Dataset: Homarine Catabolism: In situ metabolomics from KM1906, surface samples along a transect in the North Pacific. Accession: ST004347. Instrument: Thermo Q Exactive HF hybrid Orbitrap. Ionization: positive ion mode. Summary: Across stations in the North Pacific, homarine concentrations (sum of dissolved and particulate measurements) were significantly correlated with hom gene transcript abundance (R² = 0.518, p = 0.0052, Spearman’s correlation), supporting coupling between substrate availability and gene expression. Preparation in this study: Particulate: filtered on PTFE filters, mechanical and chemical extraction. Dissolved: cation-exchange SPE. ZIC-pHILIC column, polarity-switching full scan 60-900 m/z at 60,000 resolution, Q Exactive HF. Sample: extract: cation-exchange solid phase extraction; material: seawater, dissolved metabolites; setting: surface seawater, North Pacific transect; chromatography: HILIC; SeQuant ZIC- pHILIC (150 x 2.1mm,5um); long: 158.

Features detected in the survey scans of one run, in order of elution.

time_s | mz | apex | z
1056 | 96.958 | 7.3e4 | -
1057 | 136.950 | 3.7e4 | -
1058 | 164.930 | 4.2e4 | -
1058 | 220.925 | 3.9e4 | -
1058 | 186.953 | 2.1e4 | -
1058 | 338.870 | 1.8e4 | -
1058 | 124.041 | 1.7e4 | -
1058 | 144.081 | 1.7e4 | -
1058 | 280.900 | 1.5e4 | -
1062 | 584.791 | 2.6e4 | -
1062 | 369.861 | 1.9e4 | -
1063 | 368.827 | 1.9e4 | -
1063 | 325.885 | 1.9e4 | -
1064 | 562.809 | 2.6e4 | -
1064 | 544.799 | 2.1e4 | -
1064 | 198.149 | 1.9e4 | -
1064 | 286.874 | 1.8e4 | -
1064 | 228.105 | 1.6e4 | -
1064 | 164.971 | 1.6e4 | -
1065 | 384.830 | 2.8e4 | -
1065 | 517.862 | 1.9e4 | -
1065 | 101.035 | 1.7e4 | -
1066 | 109.065 | 1.7e4 | -
1067 | 285.964 | 7.2e4 | -
1067 | 278.862 | 5.7e4 | -
1067 | 382.888 | 5.7e4 | -
1067 | 77.039 | 3.9e4 | -
1067 | 363.844 | 2.8e4 | -
1067 | 366.911 | 2.0e4 | -
1067 | 206.140 | 1.9e4 | -
1068 | 319.880 | 4.2e4 | -
1068 | 547.845 | 3.6e4 | -
1068 | 569.827 | 3.5e4 | -
1068 | 516.863 | 3.3e4 | -
1068 | 170.118 | 1.9e4 | -
1068 | 365.952 | 1.9e4 | -
1068 | 359.872 | 1.8e4 | -
1068 | 169.086 | 1.8e4 | -
1068 | 557.762 | 1.7e4 | -
1068 | 574.826 | 1.7e4 | -
1068 | 209.154 | 1.6e4 | -
1068 | 186.149 | 1.5e4 | -
1069 | 536.841 | 9.9e4 | -
1069 | 228.196 | 9.0e4 | -
1069 | 502.787 | 7.7e4 | -
1069 | 754.758 | 5.5e4 | -
1069 | 581.761 | 2.5e4 | -
1069 | 258.930 | 2.5e4 | -
1069 | 302.991 | 2.0e4 | -
1069 | 174.113 | 1.7e4 | -
1069 | 230.175 | 1.6e4 | -
1069 | 404.870 | 1.6e4 | -
1070 | 776.740 | 9.1e4 | -
1070 | 300.844 | 5.5e4 | -
1070 | 781.694 | 5.1e4 | -
1070 | 798.722 | 4.5e4 | -
1070 | 298.959 | 4.5e4 | -
1070 | 803.677 | 4.2e4 | -
1070 | 602.747 | 4.1e4 | 1
1070 | 542.890 | 3.8e4 | -
1070 | 592.836 | 3.4e4 | -
1070 | 423.915 | 2.5e4 | -
1070 | 531.885 | 2.4e4 | -
1070 | 808.631 | 1.9e4 | -
1070 | 490.894 | 1.8e4 | -
1070 | 540.740 | 1.5e4 | -
1070 | 276.964 | 1.5e4 | -
1071 | 340.866 | 1.1e5 | -
1071 | 568.734 | 5.6e4 | -
1071 | 793.766 | 5.6e4 | -
1071 | 771.785 | 5.4e4 | -
1071 | 597.792 | 5.3e4 | -
1071 | 788.810 | 4.3e4 | -
1071 | 264.893 | 4.3e4 | -
1071 | 535.780 | 3.5e4 | -
1071 | 562.719 | 2.9e4 | -
1071 | 344.929 | 2.7e4 | -
1071 | 759.713 | 2.6e4 | -
1071 | 227.258 | 2.1e4 | -
1071 | 403.874 | 2.0e4 | -
1071 | 303.903 | 2.0e4 | -
1071 | 522.817 | 1.8e4 | -
1072 | 256.264 | 4.7e4 | -
1072 | 341.862 | 4.2e4 | -
1072 | 520.355 | 2.9e4 | -
1072 | 624.728 | 2.9e4 | -
1072 | 576.806 | 2.5e4 | -
1072 | 521.819 | 2.4e4 | -
1072 | 352.937 | 2.3e4 | -
1073 | 590.715 | 2.3e4 | -
1073 | 786.651 | 2.1e4 | -
1073 | 495.849 | 1.7e4 | -
1073 | 142.086 | 1.7e4 | -
1073 | 280.162 | 1.5e4 | -
1074 | 362.847 | 8.0e4 | -
1074 | 347.879 | 7.0e4 | -
1074 | 425.856 | 1.9e4 | -
1074 | 195.088 | 1.6e4 | -
1074 | 166.050 | 1.7e4 | -
1075 | 322.826 | 2.8e4 | -
1075 | 662.769 | 2.7e4 | -
1075 | 357.892 | 2.5e4 | -
1075 | 125.090 | 2.0e4 | -
1075 | 185.154 | 1.8e4 | -
1075 | 124.040 | 1.7e4 | -
1076 | 420.332 | 1.7e4 | -
1076 | 99.044 | 1.5e4 | -
1077 | 640.787 | 2.2e4 | -
1077 | 484.832 | 1.6e4 | -
1078 | 328.834 | 7.2e4 | -
1078 | 70.041 | 1.7e4 | -
1079 | 159.022 | 2.0e4 | -
1079 | 381.855 | 1.8e4 | -
1079 | 170.154 | 1.7e4 | -
1079 | 137.057 | 1.7e4 | -
1079 | 202.144 | 1.6e4 | -
1080 | 96.056 | 3.8e4 | -
1080 | 136.076 | 2.0e4 | -
1080 | 86.097 | 2.0e4 | -
1080 | 97.051 | 1.9e4 | -
1080 | 72.045 | 1.5e4 | -
1082 | 252.144 | 1.5e4 | -
1083 | 178.123 | 1.7e4 | -
1084 | 240.142 | 1.9e4 | -
1084 | 93.070 | 1.7e4 | -
1084 | 213.077 | 1.7e4 | -
1084 | 143.011 | 1.5e4 | -
1085 | 77.039 | 4.3e4 | -
1086 | 86.061 | 1.0e5 | -
1086 | 228.105 | 1.7e4 | -
1086 | 334.090 | 1.6e4 | -
1086 | 111.039 | 1.5e4 | -
1086 | 109.076 | 1.5e4 | -
1087 | 522.872 | 1.8e4 | -
1087 | 518.901 | 1.5e4 | -
1088 | 391.961 | 8.2e4 | -
1088 | 438.843 | 1.7e4 | -
1089 | 104.107 | 1.6e4 | -
1090 | 600.850 | 1.8e4 | -
1090 | 333.056 | 1.6e4 | -
1091 | 552.871 | 1.9e4 | -
1091 | 294.973 | 1.5e4 | -
1093 | 111.092 | 1.1e5 | -
1093 | 357.973 | 1.5e4 | -
1094 | 142.939 | 3.4e4 | -
1095 | 212.165 | 1.8e4 | -
1096 | 71.050 | 2.2e4 | -
1097 | 420.832 | 1.8e4 | -
1098 | 484.836 | 1.6e4 | -
1098 | 211.062 | 1.5e4 | -
1099 | 408.801 | 2.8e4 | -
1099 | 582.839 | 1.7e4 | -
1099 | 381.881 | 1.5e4 | -
1099 | 304.937 | 1.5e4 | -
1100 | 359.881 | 7.3e4 | -
1100 | 442.814 | 2.8e4 | -
1100 | 387.912 | 1.7e4 | -
1100 | 93.041 | 1.5e4 | -
1101 | 77.039 | 4.2e4 | -
1101 | 193.002 | 2.1e4 | -
1101 | 115.050 | 1.9e4 | -
1101 | 198.001 | 1.8e4 | -
1102 | 354.926 | 9.7e4 | -
1102 | 386.819 | 7.4e4 | -
1102 | 390.964 | 2.5e4 | -
1102 | 399.846 | 1.7e4 | -
1104 | 107.967 | 1.6e4 | -
1105 | 170.118 | 1.6e4 | -
1106 | 469.938 | 3.4e4 | -
1106 | 124.041 | 2.0e4 | -
1108 | 500.890 | 1.5e4 | -
1109 | 274.937 | 1.7e4 | -
1110 | 215.164 | 1.6e4 | -
1111 | 178.986 | 2.5e4 | -
1111 | 440.906 | 1.9e4 | -
1112 | 139.075 | 2.0e4 | -
1114 | 397.916 | 3.4e4 | -
1114 | 335.978 | 1.9e4 | -
1114 | 435.951 | 1.6e4 | -
1115 | 506.853 | 1.5e4 | -
1117 | 100.051 | 1.8e4 | -
1117 | 373.949 | 1.6e4 | -
1117 | 178.123 | 1.5e4 | -
1118 | 212.212 | 1.7e4 | -
1118 | 382.877 | 5.3e4 | -
1119 | 300.928 | 2.2e4 | -
1120 | 175.119 | 7.1e4 | -
1120 | 398.913 | 2.1e4 | -
1120 | 209.154 | 1.6e4 | -
1121 | 214.984 | 1.9e4 | -
1121 | 101.035 | 1.6e4 | -
1122 | 217.950 | 1.6e4 | -
1123 | 474.894 | 6.4e4 | 1
1123 | 399.891 | 6.0e4 | -
1123 | 401.887 | 5.6e4 | -
1123 | 456.883 | 2.2e4 | -
1123 | 421.873 | 2.1e4 | -
1123 | 506.853 | 1.9e4 | -
1123 | 249.185 | 1.6e4 | -
1124 | 311.945 | 1.7e4 | -
